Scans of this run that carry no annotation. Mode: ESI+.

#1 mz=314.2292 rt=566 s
85.022,6 / 98.054,6 / 108.065,7 / 114.977,7 / 117.052,6 / 119.072,8 / 132.076,5 / 134.970,6 / 151.970,7 / 156.092,6 / 171.099,7 / 198.897,7 / 250.094,5 / 267.964,7 / 269.122,13 / 271.136,13 / 273.117,6 / 282.972,7 / 287.177,7 / 297.122,7 / 298.091,16 / 314.230,100

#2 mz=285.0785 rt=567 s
98.996,2 / 105.026,5 / 117.052,5 / 118.061,5 / 119.066,3 / 125.017,4 / 126.014,3 / 129.915,1 / 142.050,2 / 143.052,3 / 146.071,3 / 257.067,2 / 259.083,2 / 282.234,1 / 285.075,100

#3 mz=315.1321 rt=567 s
108.094,2 / 110.052,2 / 128.086,2 / 130.059,2 / 131.071,2 / 183.087,3 / 203.891,2 / 255.116,2 / 256.105,2 / 258.059,3 / 269.125,4 / 270.136,2 / 271.155,2 / 273.110,3 / 274.898,2 / 275.907,2 / 281.086,2 / 287.134,2 / 297.127,3 / 299.099,3 / 308.808,2 / 315.129,100

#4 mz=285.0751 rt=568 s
88.953,2 / 91.051,3 / 104.038,2 / 112.002,2 / 117.051,6 / 118.059,1 / 124.070,3 / 125.015,2 / 126.019,2 / 138.999,2 / 143.059,3 / 152.007,1 / 154.044,3 / 158.054,2 / 169.220,2 / 181.080,1 / 205.155,1 / 221.111,3 / 248.920,2 / 257.010,2 / 257.183,1 / 285.076,100

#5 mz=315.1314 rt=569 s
91.044,3 / 93.061,3 / 98.052,3 / 103.057,3 / 107.057,3 / 108.072,4 / 110.058,5 / 117.050,4 / 120.044,6 / 123.060,3 / 132.065,3 / 146.952,3 / 162.113,3 / 167.070,3 / 210.071,3 / 270.116,6 / 272.115,5 / 274.151,3 / 283.089,3 / 287.130,4 / 297.112,6 / 315.131,100

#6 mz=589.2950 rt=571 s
94.061,9 / 252.121,7 / 265.056,7 / 293.139,7 / 297.127,7 / 299.125,17 / 299.212,8 / 331.176,8 / 333.181,35 / 343.153,23 / 344.167,9 / 346.189,49 / 348.197,8 / 349.215,7 / 360.131,9 / 372.179,15 / 404.190,7 / 464.220,31 / 465.215,52 / 466.222,11 / 587.278,15 / 589.299,100

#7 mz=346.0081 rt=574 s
92.054,21 / 97.070,32 / 105.050,10 / 112.095,100 / 143.069,21 / 157.999,27 / 172.012,19 / 230.209,11 / 256.031,32 / 258.034,25 / 272.216,29 / 277.197,53 / 286.870,17 / 288.979,24 / 294.988,16 / 296.874,15 / 297.122,23 / 302.019,90 / 312.893,16 / 313.195,25 / 340.935,17

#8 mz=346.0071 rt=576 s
97.066,22 / 112.107,27 / 112.982,34 / 115.089,16 / 257.029,36 / 264.977,22 / 269.945,19 / 277.231,24 / 285.123,27 / 298.678,8 / 302.029,100 / 307.997,15 / 310.995,31 / 318.020,39 / 327.183,15 / 328.209,8 / 340.073,16

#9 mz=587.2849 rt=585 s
134.091,11 / 295.118,13 / 297.117,22 / 299.128,13 / 316.130,16 / 324.906,13 / 329.157,12 / 330.149,20 / 331.150,13 / 343.141,12 / 344.180,57 / 346.176,14 / 347.184,11 / 360.205,20 / 367.809,12 / 390.175,11 / 439.989,11 / 462.203,52 / 463.193,49 / 464.212,45 / 585.261,15 / 587.287,100

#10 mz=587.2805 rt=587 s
261.890,12 / 285.130,13 / 297.106,12 / 298.115,19 / 299.702,11 / 316.158,15 / 331.162,28 / 344.171,20 / 345.167,13 / 346.184,13 / 360.205,16 / 372.165,10 / 390.166,14 / 403.181,11 / 404.186,27 / 405.194,12 / 462.191,52 / 463.200,49 / 464.214,18 / 465.220,14 / 585.254,21 / 587.281,100

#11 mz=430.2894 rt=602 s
66.052,10 / 157.095,25 / 218.175,9 / 250.100,9 / 283.872,35 / 295.258,18 / 297.162,17 / 297.329,31 / 327.109,27 / 330.233,28 / 334.900,23 / 336.159,34 / 337.252,71 / 338.229,12 / 338.349,11 / 360.088,21 / 361.892,16 / 412.109,13 / 412.284,100 / 413.273,52 / 418.286,17 / 428.229,28

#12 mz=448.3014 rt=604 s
105.073,47 / 178.046,28 / 306.880,14 / 313.224,26 / 316.975,24 / 337.247,50 / 341.850,18 / 349.001,20 / 350.237,26 / 351.944,20 / 386.872,15 / 393.100,17 / 394.251,20 / 396.151,17 / 399.038,17 / 404.225,17 / 412.278,100 / 414.278,76 / 415.298,26 / 423.948,19 / 430.276,25 / 430.347,24

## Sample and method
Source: Homo sapiens
Instrument: micrOTOF-Q II
Preparation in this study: Venous blood extracted with acetonitrile-methanol (1:1); reverse phase C18 LC, electrospray positive mode on a micrOTOF-Q II.
Clinical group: COVID-19 (SARS-CoV-2), hospitalized
Extract: acetonitrile-methanol (1:1)
Material: blood
Method: reverse phase C18, ESI positive, micrOTOF-Q II
Title: Randomized clinical trial for the treatment of moderate to severe cases of the disease caused by the new coronavirus-2019 with chloroquine and placebo versus chloroquine and colchicine
